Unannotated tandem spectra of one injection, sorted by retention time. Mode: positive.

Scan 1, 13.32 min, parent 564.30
564.304	3
500.796	3
471.819	6
438.699	15
438.198	35
437.693	23
437.191	50
437.094	3
426.695	4
426.194	13
425.693	37
425.191	100
424.185	7
404.850	3
395.181	3
365.171	7
344.166	5
313.273	6
312.260	6
311.256	23
307.084	7
270.067	11
107.967	5

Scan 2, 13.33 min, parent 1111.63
1111.633	100
857.417	4
834.415	4
833.412	14
616.524	3
558.673	2
107.967	2
92.039	3
84.081	2

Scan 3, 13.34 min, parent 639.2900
625.472	3
386.885	5
350.889	5
314.276	20
313.272	100
311.258	3
288.924	5
173.021	4
155.009	13
133.085	4
107.967	17
92.039	5
89.060	4
86.097	4

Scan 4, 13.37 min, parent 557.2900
517.358	19
516.355	52
499.278	5
492.051	6
477.780	6
477.277	17
476.772	8
476.271	11
471.033	3
470.040	7
469.034	32
451.024	16
431.693	16
431.191	42
430.684	19
430.183	32
419.186	9
418.685	41
418.184	100
417.176	6
379.925	4
362.884	4
358.665	3
358.164	10
357.669	4
356.909	19
350.164	6
349.158	4
338.898	8
337.658	5
337.157	16
317.177	4
300.077	7
263.059	11
107.967	9
104.107	4

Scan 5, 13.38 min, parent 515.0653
492.050	7
474.039	5
470.036	5
469.034	28
452.045	7
451.021	16
446.849	7
430.080	9
428.837	9
412.070	11
407.064	64
402.947	3
389.053	39
379.926	17
377.060	7
374.920	6
371.042	4
361.913	11
357.914	9
356.909	100
355.077	4
338.899	44
320.890	6
312.919	10
299.945	6
294.940	15
276.929	18
250.951	13
232.940	11
107.967	10

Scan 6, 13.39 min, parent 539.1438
539.145	26
537.248	47
499.365	100
497.351	7
497.050	6
493.137	4
474.028	24
471.371	7
457.173	13
456.020	20
453.357	13
451.344	8
429.177	16
427.020	10
421.334	4
409.007	4
385.083	21
384.923	4
367.072	4
361.906	12
343.896	10
340.933	12
337.024	4
321.926	16
321.030	10
316.921	11
298.911	56
282.904	7
280.901	10
273.063	4
272.956	14
219.053	22
184.073	13
107.967	16
92.047	4
87.044	21

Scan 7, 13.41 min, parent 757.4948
564.507	4
563.499	13
195.002	100
86.097	4

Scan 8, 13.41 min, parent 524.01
522.351	6
484.157	21
483.155	100
457.040	6
440.029	8
439.030	17
402.187	13
401.183	66
378.063	5
377.060	81
371.030	19
355.078	5
353.303	7
353.019	10
327.040	38
321.926	7
316.923	5
298.911	22
289.057	12
271.047	7
245.069	11
209.070	9
191.058	20
185.076	4
184.072	46
107.967	13
104.107	36

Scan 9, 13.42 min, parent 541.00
539.146	22
501.371	9
500.368	38
499.364	100
493.138	4
474.028	5
471.370	11
457.171	18
456.021	9
453.360	9
451.340	5
429.178	13
427.021	9
411.166	5
393.034	4
385.081	21
383.890	4
378.890	17
370.874	4
360.881	16
340.931	17
337.024	4
321.926	10
321.030	4
303.111	10
298.911	27
290.967	4
272.958	17
254.946	9
247.120	12
228.968	4
219.053	25
107.967	22
87.044	24
86.097	4
59.050	4

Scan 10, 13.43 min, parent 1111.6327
1111.635	100
834.409	3
833.413	13
312.260	3
231.842	2
86.097	2

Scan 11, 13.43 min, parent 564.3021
564.310	3
524.010	4
480.056	4
457.041	11
440.034	4
439.030	33
438.699	15
438.198	35
437.693	24
437.191	45
426.195	11
425.693	43
425.191	100
424.686	3
424.184	4
395.180	4
377.060	4
365.170	9
355.077	6
313.272	7
312.260	6
311.257	25
307.084	5
298.910	4
270.067	12
89.060	4

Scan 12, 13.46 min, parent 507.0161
505.332	100
505.139	4
480.055	3
467.204	11
457.041	10
440.033	7
439.030	40
437.396	10
392.856	6
377.060	8
355.078	3
353.302	6
344.915	4
335.257	7
326.907	4
321.927	7
316.921	4
298.911	32
280.901	8
173.078	3
107.967	12
92.039	7
58.066	8

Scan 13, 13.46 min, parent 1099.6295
1099.631	100
1097.619	41
820.388	8
819.396	16
626.363	2
507.292	2
355.081	3
279.946	2
137.054	2
107.967	2
106.137	2
84.111	2

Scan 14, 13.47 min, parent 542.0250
501.371	5
500.369	45
499.364	100
474.032	13
471.373	6
469.357	6
459.159	4
454.362	5
453.359	8
451.345	12
425.336	4
413.043	6
407.314	5
385.082	5
378.893	18
370.874	5
361.348	4
360.883	17
346.201	4
340.933	14
321.930	4
305.910	4
298.911	24
288.923	4
250.936	4
232.927	7
220.935	4
219.053	4
142.069	4
107.967	34
97.914	3
88.018	3
87.044	5
86.096	4
71.086	4
57.070	5

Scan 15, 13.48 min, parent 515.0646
492.049	7
470.038	6
469.034	34
452.045	7
451.022	17
430.079	11
428.840	7
412.069	19
407.064	69
389.054	38
379.925	23
377.061	8
374.921	6
361.916	13
357.913	8
356.909	100
339.927	5
338.899	44
321.915	4
320.888	5
312.920	9
299.945	5
294.940	19
276.928	17
250.950	12
232.940	12
107.967	10

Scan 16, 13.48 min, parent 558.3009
517.358	18
516.354	46
499.282	6
477.779	9
477.277	12
476.769	5
476.272	10
474.032	5
471.030	5
470.037	7
469.034	12
451.023	6
432.192	7
431.692	19
431.191	48
430.685	15
430.183	35
419.686	3
419.186	12
418.685	43
418.184	100
417.172	7
378.890	3
358.905	4
358.163	12
356.909	12
350.165	10
349.659	4
349.158	4
338.898	5
337.659	5
337.158	15
300.077	7
263.060	9
107.967	7
104.107	7

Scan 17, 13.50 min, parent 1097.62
1097.619	100
843.399	3
820.402	3
819.392	14
578.523	2
418.376	2
360.127	2
205.178	2
126.077	2
107.967	2

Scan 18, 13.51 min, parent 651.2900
495.402	3
439.033	5
377.058	4
326.274	17
325.272	100
229.047	3
184.073	31
155.010	10
107.967	12
92.046	7
89.060	3
86.097	3

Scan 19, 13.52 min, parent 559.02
517.357	16
516.354	45
499.278	9
477.777	8
477.278	10
476.766	3
432.195	11
431.692	24
431.191	54
430.685	18
430.184	32
419.686	7
419.185	18
418.684	47
418.183	100
358.668	8
358.162	20
356.909	5
350.164	15
349.157	11
346.162	3
337.658	14
337.157	43
317.175	3
300.077	17
263.058	22
220.934	3
219.051	5
107.967	15
104.107	11
92.046	5
86.097	5
73.029	5

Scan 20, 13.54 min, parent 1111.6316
1111.633	100
857.407	7
834.428	2
833.412	13
207.137	1
138.086	1
115.841	2
107.967	2
94.051	2

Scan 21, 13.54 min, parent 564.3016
471.816	4
439.031	10
438.700	16
438.198	37
437.693	23
437.191	50
426.194	10
425.692	46
425.191	100
424.181	4
395.180	4
365.171	8
344.164	5
316.152	3
313.273	7
312.259	6
311.256	23
307.084	6
270.066	11
95.086	3

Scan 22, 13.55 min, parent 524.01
522.353	9
504.339	4
484.156	11
483.155	39
440.032	3
439.029	8
437.394	4
402.187	5
401.183	28
377.060	43
371.028	7
370.874	3
353.303	15
353.019	4
327.040	18
298.910	10
245.067	4
191.058	11
185.075	5
184.073	100
107.967	31
104.107	63
86.097	4
86.060	3

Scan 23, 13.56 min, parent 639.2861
488.037	3
350.889	3
314.276	22
313.272	100
311.257	10
288.921	4
247.057	4
229.045	3
173.019	3
155.010	9
107.967	17
92.039	4

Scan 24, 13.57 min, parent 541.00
500.369	36
499.365	100
471.370	8
453.360	15
451.341	5
425.327	7
407.315	8
370.874	3
272.957	4
107.967	24
86.097	3

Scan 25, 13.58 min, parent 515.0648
492.053	7
469.035	33
452.826	5
451.850	6
451.030	16
447.848	6
446.848	22
433.015	5
430.080	5
428.838	22
422.390	5
412.069	15
407.064	66
402.842	16
389.052	39
379.923	6
377.058	8
361.914	6
357.914	5
356.910	100
355.079	4
353.127	6
345.063	6
341.301	5
338.900	42
335.115	5
312.922	5
300.884	5
299.945	5
294.939	10
276.929	10
241.140	7
232.940	8
107.967	54
86.097	7
73.029	5

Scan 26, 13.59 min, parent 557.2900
517.358	16
516.354	56
514.341	3
499.276	8
477.777	10
477.276	13
476.769	7
476.270	10
469.035	9
451.022	4
431.692	16
431.190	51
430.684	20
430.183	39
423.078	3
419.186	9
418.685	42
418.183	100
417.173	8
387.061	3
358.664	4
358.163	11
356.909	6
350.165	9
349.158	8
337.659	8
337.157	16
317.177	4
300.076	6
263.059	13
107.967	10
104.107	5

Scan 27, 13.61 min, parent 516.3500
469.037	3
446.846	6
428.840	7
407.064	21
402.844	6
389.054	9
387.062	6
356.910	19
353.125	5
338.899	8
294.939	7
107.967	100

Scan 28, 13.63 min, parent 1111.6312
1111.634	100
950.105	2
834.417	3
833.410	13
460.895	2
311.255	1

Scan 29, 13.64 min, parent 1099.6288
1099.631	100
1097.619	40
845.418	4
821.400	3
820.400	6
819.400	15
535.288	2
461.883	2
377.100	2
169.892	2
147.815	2
113.045	2
107.967	2
85.920	2

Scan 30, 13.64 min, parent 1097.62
1097.619	100
935.564	2
843.399	4
819.392	12
665.743	2
335.116	2
273.223	2
107.967	2
92.047	4
89.061	2

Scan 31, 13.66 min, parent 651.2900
437.395	4
326.276	24
325.272	100
229.045	3
184.073	32
155.010	10
107.967	13
89.060	4

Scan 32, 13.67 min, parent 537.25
537.249	100
518.355	5
497.349	7
479.332	4
474.029	7
456.021	3
421.837	6
415.034	4
302.930	6
300.061	6
299.059	18
298.912	11
285.241	3
282.905	6
184.073	94
167.055	6
107.967	15
104.107	47

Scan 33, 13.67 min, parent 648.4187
508.411	4
507.403	15
468.832	3
450.834	3
184.073	100
109.101	3
107.967	39
92.039	4

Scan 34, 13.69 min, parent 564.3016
471.816	4
439.032	3
438.701	15
438.198	33
437.693	21
437.191	43
426.194	11
425.693	44
425.191	100
424.183	5
395.179	4
365.170	8
344.165	5
313.272	5
312.260	5
311.256	21
307.085	7
270.066	13
107.967	3

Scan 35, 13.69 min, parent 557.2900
517.358	16
516.355	47
514.343	4
499.276	7
477.777	6
477.276	11
476.771	4
476.269	11
469.033	4
431.693	17
431.191	45
430.686	17
430.183	32
419.187	8
418.685	39
418.183	100
417.177	4
358.663	3
358.164	10
357.669	3
350.165	7
349.158	7
337.659	5
337.158	15
317.178	4
300.077	6
263.059	7
107.967	7
104.107	4

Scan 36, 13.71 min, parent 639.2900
386.887	3
350.892	4
314.277	21
313.272	100
311.256	4
229.047	5
173.021	4
155.010	10
107.967	13
92.039	5

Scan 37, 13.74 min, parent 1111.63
1111.634	100
857.417	5
834.415	4
833.410	12
415.976	1
311.255	1
165.193	1
162.126	1
149.879	1
92.039	4

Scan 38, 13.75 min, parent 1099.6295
1099.633	100
1097.622	41
845.423	2
820.395	4
819.393	15
169.078	1
123.899	1
104.055	1
85.925	1

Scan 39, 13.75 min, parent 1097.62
1097.619	100
935.569	2
843.399	2
820.404	2
819.390	11
462.411	1
312.257	2
79.958	2

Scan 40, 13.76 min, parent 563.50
563.504	5
471.817	4
438.198	30
437.692	21
437.191	55
426.195	5
425.693	30
425.191	100
424.685	4
424.185	5
404.850	5
395.182	5
365.673	4
365.170	15
356.167	5
344.164	13
316.153	5
313.271	8
312.261	6
311.256	28
307.085	16
291.002	5
270.066	15
226.058	3
155.010	5
107.967	9
95.086	6
83.086	5
81.071	5
69.071	4

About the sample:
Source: Nostoc punctiforme
Instrument: Q Exactive
Preparation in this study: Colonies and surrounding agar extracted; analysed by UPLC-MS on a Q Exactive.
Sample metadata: strain: ATCC 29133 (PCC 73102); extract: agar surrounding colonies; genotype: wild type
Data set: Nostoc punctiforme ATCC 29133
